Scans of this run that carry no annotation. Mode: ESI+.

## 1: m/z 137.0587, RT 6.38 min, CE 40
82.040 114
94.040 524
110.035 1000
119.035 822

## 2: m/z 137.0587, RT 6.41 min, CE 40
82.040 119
94.040 432
110.035 1000
119.035 816

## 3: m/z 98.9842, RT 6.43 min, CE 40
55.018 28
81.069 35
82.029 58
98.984 1000

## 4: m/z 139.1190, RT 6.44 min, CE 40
74.086 148
87.893 26
92.110 1000
121.040 72
139.123 426

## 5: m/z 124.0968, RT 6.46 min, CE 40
60.075 91
83.060 1000
107.060 263

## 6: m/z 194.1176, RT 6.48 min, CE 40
56.050 44
59.049 40
70.065 37
71.073 163
72.081 1000
84.081 24
123.011 502
135.044 58
146.027 22
147.080 66
194.118 80

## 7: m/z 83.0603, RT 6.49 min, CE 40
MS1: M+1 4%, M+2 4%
55.054 543
83.060 1000

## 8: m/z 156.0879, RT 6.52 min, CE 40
60.057 891
63.017 429
77.027 58
78.067 64
89.042 30
89.055 28
91.040 127
107.065 252
109.063 1000
138.049 663

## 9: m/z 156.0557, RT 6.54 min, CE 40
60.057 837
63.017 422
77.027 60
78.067 69
89.055 32
91.040 111
107.065 236
109.063 1000
138.048 675

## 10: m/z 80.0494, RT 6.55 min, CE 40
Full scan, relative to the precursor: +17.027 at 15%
53.039 13
55.651 13
80.049 1000

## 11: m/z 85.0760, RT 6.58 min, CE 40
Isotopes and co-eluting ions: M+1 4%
67.054 645
68.025 751
85.076 1000

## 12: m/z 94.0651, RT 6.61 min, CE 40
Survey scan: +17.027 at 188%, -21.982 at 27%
62.943 13
63.353 15
68.281 13
72.622 15
94.065 1000

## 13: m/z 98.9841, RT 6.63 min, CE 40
55.018 26
71.049 52
82.029 42
98.984 1000

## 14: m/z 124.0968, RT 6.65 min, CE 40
83.060 1000
107.061 184

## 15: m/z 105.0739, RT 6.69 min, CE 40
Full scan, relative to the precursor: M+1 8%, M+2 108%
53.039 222
77.039 320
87.063 219
95.049 1000

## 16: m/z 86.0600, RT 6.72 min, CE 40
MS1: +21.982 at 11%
69.034 48
86.060 1000

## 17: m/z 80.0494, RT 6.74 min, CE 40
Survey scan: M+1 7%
54.154 12
57.392 13
61.254 11
67.118 11
80.049 1000

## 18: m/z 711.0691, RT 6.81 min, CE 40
57.276 527
74.704 488
75.018 486
78.277 547
88.064 1000
97.821 530
252.575 591
285.046 825

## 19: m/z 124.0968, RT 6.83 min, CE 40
83.060 1000
107.060 157

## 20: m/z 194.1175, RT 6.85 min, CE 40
56.050 31
59.049 46
70.065 37
71.073 196
72.081 1000
84.081 44
123.011 532
135.044 69
147.081 67
158.961 20
176.971 47
194.117 107

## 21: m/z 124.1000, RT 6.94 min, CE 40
60.023 78
77.091 685
83.060 1000
107.060 260

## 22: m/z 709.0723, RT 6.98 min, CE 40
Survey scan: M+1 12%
88.064 729
283.050 665
336.054 1000
699.821 736

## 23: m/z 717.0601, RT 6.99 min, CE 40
137.968 917
287.044 932
342.043 1000
500.995 984

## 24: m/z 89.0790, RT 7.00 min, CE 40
60.045 52
61.048 58
71.069 53
72.044 647
89.079 1000

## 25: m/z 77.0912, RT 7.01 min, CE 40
57.052 28
59.068 1000
60.057 23
61.064 191
77.091 904

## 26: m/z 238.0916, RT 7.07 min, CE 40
109.930 208
116.088 353
178.842 206
238.091 1000

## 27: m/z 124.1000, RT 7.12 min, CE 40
59.068 124
77.091 1000
83.061 25

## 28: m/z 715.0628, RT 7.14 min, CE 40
88.063 300
105.090 251
159.076 562
227.958 1000
304.283 457
340.046 406
473.191 343
526.193 258
664.930 255

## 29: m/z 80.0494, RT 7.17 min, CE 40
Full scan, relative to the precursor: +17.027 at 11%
50.751 12
56.972 10
80.049 1000

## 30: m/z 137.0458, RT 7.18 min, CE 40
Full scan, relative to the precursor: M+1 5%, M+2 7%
95.085 327
137.045 1000

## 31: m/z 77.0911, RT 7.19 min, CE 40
57.052 25
59.068 1000
60.057 21
61.064 188
77.091 905

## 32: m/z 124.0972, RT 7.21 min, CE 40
59.068 97
77.091 1000
83.060 35

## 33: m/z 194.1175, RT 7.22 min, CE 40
56.050 39
59.049 42
70.065 39
71.073 160
72.081 1000
84.081 29
102.055 30
123.011 461
135.044 85
147.080 45
148.096 38
158.960 29
176.971 44
194.118 125

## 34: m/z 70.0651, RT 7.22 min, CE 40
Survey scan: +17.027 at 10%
68.049 14
70.065 1000

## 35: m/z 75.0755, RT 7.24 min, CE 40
73.060 14
75.075 1000

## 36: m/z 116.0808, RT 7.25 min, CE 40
70.065 1000

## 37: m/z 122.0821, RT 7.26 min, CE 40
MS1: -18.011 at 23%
75.075 1000
122.084 348

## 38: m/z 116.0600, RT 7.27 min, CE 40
70.065 1000

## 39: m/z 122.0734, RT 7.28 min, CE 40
75.075 1000

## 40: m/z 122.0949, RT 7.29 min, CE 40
75.075 1000

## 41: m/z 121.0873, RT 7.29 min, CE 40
74.072 1000
74.078 306
75.075 173

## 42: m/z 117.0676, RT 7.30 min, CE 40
70.065 275
71.068 1000

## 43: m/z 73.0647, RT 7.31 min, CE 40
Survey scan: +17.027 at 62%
55.054 260
56.050 212
56.058 175
64.329 148
73.065 1000

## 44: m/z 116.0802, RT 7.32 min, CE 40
70.065 1000

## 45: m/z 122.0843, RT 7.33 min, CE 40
75.075 1000
122.084 346

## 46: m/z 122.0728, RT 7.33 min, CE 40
75.075 1000

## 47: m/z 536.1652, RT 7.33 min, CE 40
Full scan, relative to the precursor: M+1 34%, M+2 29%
73.047 310
91.057 249
149.045 244
167.055 323
225.043 104
239.095 88
266.998 143
281.051 122
283.029 196
299.026 91
299.062 1000
304.285 79
344.976 165
346.866 61
415.035 207
422.081 56
503.109 108

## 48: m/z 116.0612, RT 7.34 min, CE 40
70.065 1000

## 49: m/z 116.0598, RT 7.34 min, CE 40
70.065 1000

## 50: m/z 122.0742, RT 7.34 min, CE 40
75.075 1000

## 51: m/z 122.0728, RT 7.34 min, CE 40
75.075 1000

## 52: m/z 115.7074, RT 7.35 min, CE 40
70.065 1000

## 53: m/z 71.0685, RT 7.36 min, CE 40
56.974 7
69.053 11
71.068 1000

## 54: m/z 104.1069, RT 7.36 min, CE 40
57.034 388
61.959 152
86.060 1000
104.107 777

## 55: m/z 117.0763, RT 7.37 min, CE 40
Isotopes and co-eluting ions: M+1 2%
70.065 297
71.068 1000
117.074 445

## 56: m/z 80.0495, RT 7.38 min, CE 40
53.039 11
62.332 11
80.049 1000

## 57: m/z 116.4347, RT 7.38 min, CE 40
70.065 1000

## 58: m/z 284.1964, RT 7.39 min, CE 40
52.043 258
57.070 630
74.060 274
88.075 748
102.091 577
110.071 467
135.894 258
136.062 1000
152.056 581
216.057 257
232.835 394
239.141 396
278.944 328

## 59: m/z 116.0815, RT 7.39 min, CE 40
70.065 1000

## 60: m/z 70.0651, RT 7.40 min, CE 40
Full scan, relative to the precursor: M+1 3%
68.050 16
70.065 1000

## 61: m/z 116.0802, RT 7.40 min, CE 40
70.065 1000

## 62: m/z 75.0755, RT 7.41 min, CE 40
73.060 14
75.075 1000

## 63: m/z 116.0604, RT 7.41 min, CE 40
70.065 1000

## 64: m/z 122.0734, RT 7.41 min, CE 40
75.075 1000

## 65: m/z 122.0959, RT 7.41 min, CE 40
75.075 1000

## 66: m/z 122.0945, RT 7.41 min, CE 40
75.075 1000

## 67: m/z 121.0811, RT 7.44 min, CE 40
74.072 1000
74.079 289
75.075 167
121.080 372

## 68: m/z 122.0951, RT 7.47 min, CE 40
75.075 1000

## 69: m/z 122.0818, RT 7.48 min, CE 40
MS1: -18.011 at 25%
75.076 1000
122.084 345

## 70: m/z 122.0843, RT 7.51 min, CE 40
75.076 1000
122.084 354

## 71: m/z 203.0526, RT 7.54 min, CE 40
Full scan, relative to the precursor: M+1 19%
84.081 57
88.076 47
158.961 42
166.135 34
170.955 40
203.053 1000

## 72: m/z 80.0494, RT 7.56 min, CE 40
80.025 12
80.049 1000

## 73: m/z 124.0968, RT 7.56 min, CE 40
77.091 171
83.060 1000
97.076 51
107.060 128

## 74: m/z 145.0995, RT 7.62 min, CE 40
62.929 282
98.078 423
103.955 159
121.966 1000
127.076 199
131.962 42
145.099 295

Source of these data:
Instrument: Thermo Q Exactive HF-X Orbitrap
This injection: method: data-dependent MS/MS, positive mode; run type: pooled QC; material: Brain; chromatography: HILIC; SeQuant ZIC- pHILIC (150 x 2.1mm,5um)
Dataset: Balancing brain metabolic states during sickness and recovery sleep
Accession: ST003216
